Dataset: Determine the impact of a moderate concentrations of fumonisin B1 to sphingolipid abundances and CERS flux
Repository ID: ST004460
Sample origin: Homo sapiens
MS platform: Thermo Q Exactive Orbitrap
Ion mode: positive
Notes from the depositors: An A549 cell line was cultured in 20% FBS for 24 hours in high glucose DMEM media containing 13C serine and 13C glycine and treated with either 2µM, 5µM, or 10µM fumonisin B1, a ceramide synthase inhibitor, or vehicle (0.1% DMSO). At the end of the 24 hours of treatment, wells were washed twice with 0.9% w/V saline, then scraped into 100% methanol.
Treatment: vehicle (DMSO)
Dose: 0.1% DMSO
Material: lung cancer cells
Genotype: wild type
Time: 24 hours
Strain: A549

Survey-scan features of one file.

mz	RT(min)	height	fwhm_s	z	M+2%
862.787	14.51	1.6e6	30	1	18
1395.932	14.51	1.4e6	8	1	39
616.631	14.51	8.2e5	5	1	-
865.714	14.51	4.7e5	9	1	96
922.727	14.51	4.7e5	10	1	-
1417.914	14.51	4.4e5	8	-	-
937.806	14.51	3.8e5	22	1	-
689.605	14.51	2.1e5	7	-	-
338.342	14.51	2.0e5	274	-	-
857.720	14.51	1.8e5	8	-	-
768.708	14.52	1.1e6	11	1	16
1373.951	14.52	8.1e5	8	1	38
688.601	14.52	2.8e5	5	-	-
919.759	14.52	2.2e5	42	-	-
1524.419	14.52	1.9e5	5	1	-
943.759	14.52	1.8e5	14	-	-
1418.918	14.54	4.0e5	8	-	-
856.716	14.54	3.3e5	9	-	-
313.274	14.54	2.0e5	7	-	-
575.504	14.54	1.6e5	9	-	-
1440.900	14.54	1.6e5	7	-	-
608.635	14.54	1.6e5	6	-	-
706.744	14.55	3.5e5	7	1	-
868.678	14.55	3.2e5	10	1	-
773.663	14.55	2.0e5	12	-	-
565.556	14.56	8.4e5	5	1	-
936.803	14.56	5.9e5	22	-	-
689.718	14.56	3.8e5	7	1	-
656.583	14.56	3.6e5	9	1	-
867.743	14.56	2.6e5	24	-	-
600.593	14.56	2.0e5	4	-	-
583.567	14.57	6.2e5	6	1	-
699.649	14.57	2.7e5	16	-	-
800.690	14.57	1.7e5	13	-	-
678.667	14.58	9.1e5	6	1	11
605.549	14.58	6.1e5	7	1	-
874.628	14.58	1.7e5	7	1	103
830.665	14.58	1.3e6	8	1	-
660.657	14.58	1.2e6	7	1	13
658.650	14.58	6.2e5	6	1	-
700.650	14.58	5.8e5	7	1	-
676.661	14.58	4.5e5	6	-	-
677.664	14.58	3.4e5	5	-	-
698.642	14.58	3.3e5	6	-	-
997.628	14.58	2.2e5	5	1	-
689.645	14.59	4.1e5	8	1	-
854.653	14.60	5.4e5	8	1	-
852.647	14.60	3.3e5	9	1	-
918.756	14.61	3.2e5	37	-	-
595.554	14.63	4.2e5	17	-	-
888.747	14.65	5.2e5	14	1	-
642.604	14.65	1.0e6	6	1	10
647.559	14.65	8.4e5	5	1	10
866.812	14.65	6.3e5	17	-	-
587.585	14.65	5.4e5	5	1	-
556.535	14.65	3.9e5	17	1	-
1415.388	14.65	2.0e5	4	1	-
607.566	14.66	1.3e6	6	1	8
594.551	14.66	1.1e6	16	-	-
856.680	14.66	6.4e5	7	1	89
341.305	14.66	2.7e5	8	1	-
878.661	14.67	1.7e5	7	1	91
894.693	14.70	8.4e5	16	1	-
1025.838	14.72	3.8e5	21	-	-
1465.911	14.72	2.5e5	9	1	51
1378.977	14.72	1.8e5	7	1	46
1002.840	14.72	1.6e5	23	-	-
1421.948	14.73	1.5e6	8	1	43
1000.834	14.73	5.3e5	23	-	-
1443.930	14.74	4.8e5	8	1	51
892.740	14.74	1.7e5	12	1	-
1399.966	14.75	8.8e5	8	1	41
634.652	14.76	5.5e5	6	1	-
1001.838	14.76	4.1e5	23	-	-
980.774	14.76	1.5e5	16	-	-
829.802	14.78	2.2e5	18	1	-
1026.840	14.79	1.6e5	19	-	-
920.709	14.81	9.2e5	10	1	13
1024.834	14.81	4.8e5	21	-	-
653.665	14.83	3.0e5	6	-	-
654.668	14.84	1.0e6	6	1	12
652.662	14.84	3.7e5	6	-	-
673.575	14.84	3.7e5	8	1	-
676.649	14.84	3.0e5	6	1	-
669.623	14.84	2.4e5	10	1	-
668.620	14.86	5.5e5	9	-	-
633.582	14.86	3.6e5	9	1	-
946.727	14.86	3.0e5	10	1	-
882.688	14.87	3.3e5	6	1	-
880.681	14.87	2.5e5	5	1	-
1405.996	14.88	5.0e5	10	1	16
883.729	14.89	2.0e5	10	-	-
661.590	14.89	2.0e5	19	-	-
830.730	14.91	6.0e5	16	1	-
920.313	14.91	3.6e5	6	1	72
1409.948	14.91	3.0e5	10	1	40
1404.993	14.92	6.3e5	8	-	-
845.701	14.92	2.1e5	15	-	-
863.692	14.92	1.6e6	11	1	23
885.674	14.93	1.3e6	11	1	21
